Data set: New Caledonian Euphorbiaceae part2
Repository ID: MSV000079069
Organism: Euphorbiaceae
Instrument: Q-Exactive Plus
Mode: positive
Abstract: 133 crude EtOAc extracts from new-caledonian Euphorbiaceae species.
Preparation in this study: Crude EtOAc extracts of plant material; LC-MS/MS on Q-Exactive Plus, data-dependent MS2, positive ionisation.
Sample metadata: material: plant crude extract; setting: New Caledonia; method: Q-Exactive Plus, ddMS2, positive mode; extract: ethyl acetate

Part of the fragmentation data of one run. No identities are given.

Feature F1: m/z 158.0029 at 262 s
w [0-4%]: 76.9335; 133.9746; 146.9612
m [4-15%]: 55.9351; 74.9381; 102.0917; 117.9597; 128.9508; 135.9454
s [15-50%]: 78.9975; 97.0080; 115.9643
vs [50-100%]: 106.9922; 125.0026

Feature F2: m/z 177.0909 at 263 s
w [0-4%]: 117.0336; 146.0680; 149.0596
m [4-15%]: 145.0283
s [15-50%]: 117.0700
vs [50-100%]: 145.0647; 177.0909

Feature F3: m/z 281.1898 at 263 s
m [4-15%]: 55.0550; 69.0704; 97.1013; 147.0803; 185.0964; 187.1122; 212.1153; 238.1350
s [15-50%]: 173.0963; 197.0961; 225.1272; 239.1429
vs [50-100%]: 211.1117; 281.1901

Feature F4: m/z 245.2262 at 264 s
s [15-50%]: 81.0704; 95.0859; 97.1015; 107.0858; 109.1014; 121.1013; 135.1168; 137.0596; 161.1324; 175.1480; 189.1636
vs [50-100%]: 149.1324; 163.1480; 245.2261

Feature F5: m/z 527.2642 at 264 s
m [4-15%]: 63.9309; 203.1068
s [15-50%]: 63.9271; 167.0701; 171.1166; 199.1121; 201.1270; 207.0652; 211.1112; 231.1013; 241.1589; 329.1753
vs [50-100%]: 347.1863; 421.2383

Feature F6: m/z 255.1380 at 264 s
w [0-4%]: 209.1326
m [4-15%]: 186.0994; 211.1111; 212.1187; 213.1273; 227.1426; 240.1143
s [15-50%]: 222.1038; 237.1272; 255.1377
vs [50-100%]: 185.0960

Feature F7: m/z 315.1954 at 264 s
s [15-50%]: 95.0859; 189.0910; 199.0753; 228.1141; 237.1274; 273.1119; 283.1328
vs [50-100%]: 159.0804; 163.0752; 165.1273; 171.0803; 187.0753; 213.0909; 241.1221

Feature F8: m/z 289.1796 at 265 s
m [4-15%]: 99.0809; 185.0955; 189.0911; 191.1065; 215.1068; 229.1222; 231.1371; 271.1692
s [15-50%]: 137.0596; 163.0753; 177.0910; 201.0909; 257.1540
vs [50-100%]: 203.1066

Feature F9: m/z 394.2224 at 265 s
w [0-4%]: 57.0703; 123.0438; 159.0793; 167.0703; 171.1177; 175.0754; 250.2469; 251.9751; 371.9492
m [4-15%]: 171.0804; 182.1538; 183.1174
vs [50-100%]: 98.0968; 311.1168

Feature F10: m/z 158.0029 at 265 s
w [0-4%]: 90.9482; 133.9746; 146.9613
m [4-15%]: 55.9351; 74.9381; 102.0917; 117.9597; 135.9454
s [15-50%]: 78.9976; 97.0080; 115.9643; 128.9509
vs [50-100%]: 106.9923; 125.0027

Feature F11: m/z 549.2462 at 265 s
m [4-15%]: 222.1009; 223.1091; 323.1609; 369.1230; 370.1700; 489.2220; 503.2379; 532.2379
s [15-50%]: 203.0679; 403.1859
vs [50-100%]: 351.1563; 369.1671; 531.2354; 549.2460

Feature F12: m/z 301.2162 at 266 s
s [15-50%]: 95.0495; 107.0493; 109.1015; 133.1011
vs [50-100%]: 95.0860; 107.0858; 119.0858; 121.1012; 135.0804; 147.0805; 149.0962; 163.1118; 199.1117; 301.2155
